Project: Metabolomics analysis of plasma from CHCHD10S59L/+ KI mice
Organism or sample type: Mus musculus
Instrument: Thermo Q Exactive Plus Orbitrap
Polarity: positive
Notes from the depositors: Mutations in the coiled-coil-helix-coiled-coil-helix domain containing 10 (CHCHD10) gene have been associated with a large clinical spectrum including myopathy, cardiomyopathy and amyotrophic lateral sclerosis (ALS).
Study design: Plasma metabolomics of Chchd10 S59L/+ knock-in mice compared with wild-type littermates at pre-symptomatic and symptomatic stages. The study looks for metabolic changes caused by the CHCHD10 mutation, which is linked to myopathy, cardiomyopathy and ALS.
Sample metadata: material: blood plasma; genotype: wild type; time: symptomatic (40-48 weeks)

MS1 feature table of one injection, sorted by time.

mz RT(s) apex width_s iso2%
237.149 74 1.2e6 5 -
92.058 74 1.1e6 5 -
353.252 74 1.0e6 4 -
340.322 74 1.0e6 3 -
126.092 74 1.0e6 2 -
213.149 74 9.4e5 3 -
85.029 74 8.6e5 6 -
384.348 74 8.2e5 2 -
72.045 74 2.5e6 3 -
330.265 74 2.2e6 5 -
585.521 74 1.9e6 3 -
375.218 74 1.5e6 7 -
468.391 74 1.5e6 2 -
657.506 74 1.4e6 4 -
134.097 74 1.3e6 2 -
335.295 74 1.3e6 4 -
132.081 74 1.3e6 4 -
422.219 74 1.2e6 1 -
168.102 74 1.1e6 2 -
71.085 74 1.0e6 5 -
133.065 74 9.8e5 8 -
192.139 74 2.2e6 3 -
366.301 74 1.9e6 4 -
353.270 74 1.9e6 2 -
110.097 74 1.7e6 2 -
71.086 74 1.7e6 5 -
177.164 74 1.7e6 7 -
357.207 74 1.6e6 6 -
432.239 74 1.5e6 3 -
369.265 74 1.4e6 2 -
535.521 74 1.1e6 2 -
59.037 75 2.3e6 2 -
351.254 75 2.1e6 5 -
96.090 75 1.5e6 3 -
95.050 75 1.5e6 3 -
308.296 75 1.5e6 3 -
65.039 75 1.5e6 4 -
300.254 75 1.4e6 3 -
100.113 75 1.3e6 3 -
404.221 75 1.1e6 2 -
99.081 75 1.1e6 6 -
356.317 75 9.2e5 4 -
326.306 75 2.4e6 3 -
80.050 75 2.1e6 3 -
373.202 75 1.8e6 3 -
186.113 75 1.3e6 3 -
154.099 75 1.2e6 2 -
312.290 75 1.2e6 3 -
511.521 75 1.8e6 3 -
83.050 75 1.7e6 3 -
225.197 75 1.2e6 3 -
336.291 75 1.1e6 3 -
238.217 75 1.0e6 2 -
253.253 76 2.4e6 3 -
609.522 76 1.8e6 4 -
355.192 76 1.4e6 4 -
224.202 76 1.4e6 6 -
334.211 76 1.3e6 3 -
151.076 76 1.2e6 7 -
140.107 76 1.2e6 3 -
459.279 76 1.5e6 2 -
167.143 76 1.3e6 4 -
326.270 76 9.8e5 5 -
249.149 76 8.4e5 6 -
354.312 76 6.2e5 1 -
320.257 76 2.3e6 3 -
310.275 76 2.1e6 3 -
350.328 76 2.0e6 4 -
414.323 76 1.9e6 3 -
350.306 76 1.9e6 4 -
408.239 76 1.7e6 4 -
319.285 76 1.6e6 2 -
391.213 76 8.7e5 5 -
266.249 76 8.5e5 4 -
207.058 76 2.0e6 3 -
606.359 76 1.5e6 2 -
512.417 76 1.0e6 2 -
331.131 76 8.7e5 1 -
400.234 76 8.6e5 3 -
264.234 76 8.3e5 3 -
408.173 76 7.4e5 2 -
438.396 76 6.0e5 1 -
395.357 77 1.9e6 3 -
591.511 77 1.5e6 2 -
165.164 77 1.5e6 8 -
179.180 77 1.2e6 5 -
217.196 77 6.7e5 5 -
252.079 77 2.5e6 3 -
254.103 77 2.0e6 4 -
378.162 77 1.3e6 2 -
322.159 77 1.3e6 2 -
219.211 77 1.2e6 2 -
424.234 77 1.1e6 5 -
161.096 77 1.1e6 2 -
249.106 77 1.0e6 3 -
271.228 77 1.0e6 3 -
340.286 77 9.0e5 2 -
364.250 77 6.5e5 5 -
269.129 77 6.4e5 2 -
437.412 77 1.8e6 3 -
265.217 77 1.3e6 3 -
244.215 77 1.2e6 2 -
332.221 77 1.1e6 4 -
165.091 77 7.1e5 6 -
249.222 77 7.0e5 5 -
187.149 77 6.9e5 2 -
300.290 77 1.7e6 3 -
607.506 77 1.3e6 4 -
365.197 77 9.8e5 4 -
319.227 77 8.6e5 3 -
102.056 77 8.0e5 3 -
410.255 77 6.5e5 3 -
363.311 78 2.5e6 3 -
253.217 78 2.2e6 3 -
146.060 78 2.0e6 4 -
191.180 78 1.5e6 3 -
255.113 78 1.3e6 3 -
342.265 78 1.1e6 4 -
276.205 78 1.1e6 3 -
484.384 78 9.9e5 3 -
267.160 78 8.9e5 5 -
219.175 78 8.1e5 5 -
362.167 78 7.6e5 2 -
237.185 78 2.0e6 3 -
375.156 78 1.3e6 5 -
354.265 78 1.3e6 3 -
209.073 78 1.3e6 3 -
151.148 78 1.2e6 8 -
368.281 78 9.3e5 3 -
236.202 78 8.9e5 3 -
322.275 78 8.4e5 5 -
306.243 78 8.3e5 2 -
266.095 78 7.7e5 1 -
438.415 78 6.9e5 3 -
247.133 78 4.5e5 3 -
480.279 78 2.5e6 2 -
268.264 78 2.4e6 3 -
498.290 78 2.3e6 3 -
214.156 78 1.7e6 4 -
389.198 78 1.3e6 7 -
235.206 78 1.3e6 4 -
405.192 78 1.0e6 5 -
247.206 78 1.0e6 5 -
158.154 78 8.3e5 4 -
359.161 78 5.0e5 2 -
433.380 78 2.2e6 3 -
146.981 78 2.0e6 3 -
258.207 78 1.4e6 3 -
371.186 78 1.2e6 4 -
268.191 78 1.2e6 2 -
272.223 78 1.0e6 3 -
274.181 78 9.5e5 2 -
94.066 78 8.7e5 2 -
136.076 78 7.6e5 3 -
755.562 78 7.4e5 1 -
330.244 78 7.2e5 4 -
137.060 78 6.2e5 5 -
317.187 78 5.3e5 4 -
237.124 79 2.2e6 3 -
508.328 79 1.9e6 3 -
256.119 79 1.4e6 2 -
484.328 79 1.4e6 3 -
158.045 79 1.3e6 3 -
354.302 79 1.2e6 2 -
291.217 79 1.1e6 3 -
440.229 79 1.1e6 5 -
69.070 79 9.1e5 5 -
348.254 79 8.7e5 5 -
206.082 79 7.8e5 4 -
316.138 79 7.2e5 3 -
205.159 79 6.0e5 2 -
205.123 79 5.0e5 3 -
259.206 79 2.1e6 3 -
285.124 79 2.0e6 3 -
210.186 79 1.6e6 8 -
224.129 79 1.1e6 2 -
355.212 79 1.0e6 2 -
322.239 79 9.8e5 4 -
223.108 79 9.5e5 3 -
236.084 79 9.4e5 5 -
169.086 79 8.7e5 6 -
407.174 79 8.6e5 7 -
340.249 79 8.3e5 3 -
130.050 79 7.9e5 3 -
307.191 79 7.3e5 3 -
252.196 79 6.6e5 1 -
225.113 79 6.5e5 3 -
639.496 79 6.3e5 2 -
407.209 79 6.2e5 3 -
323.234 79 6.1e5 3 -
249.186 79 6.0e5 3 -
120.045 79 5.6e5 2 -
456.224 79 5.5e5 4 -
329.187 79 5.4e5 3 -
217.123 79 4.4e5 3 -
224.092 79 2.4e6 2 -
280.228 79 2.4e6 3 -
284.223 79 2.2e6 3 -
196.170 79 2.2e6 6 -
223.170 79 1.6e6 3 -
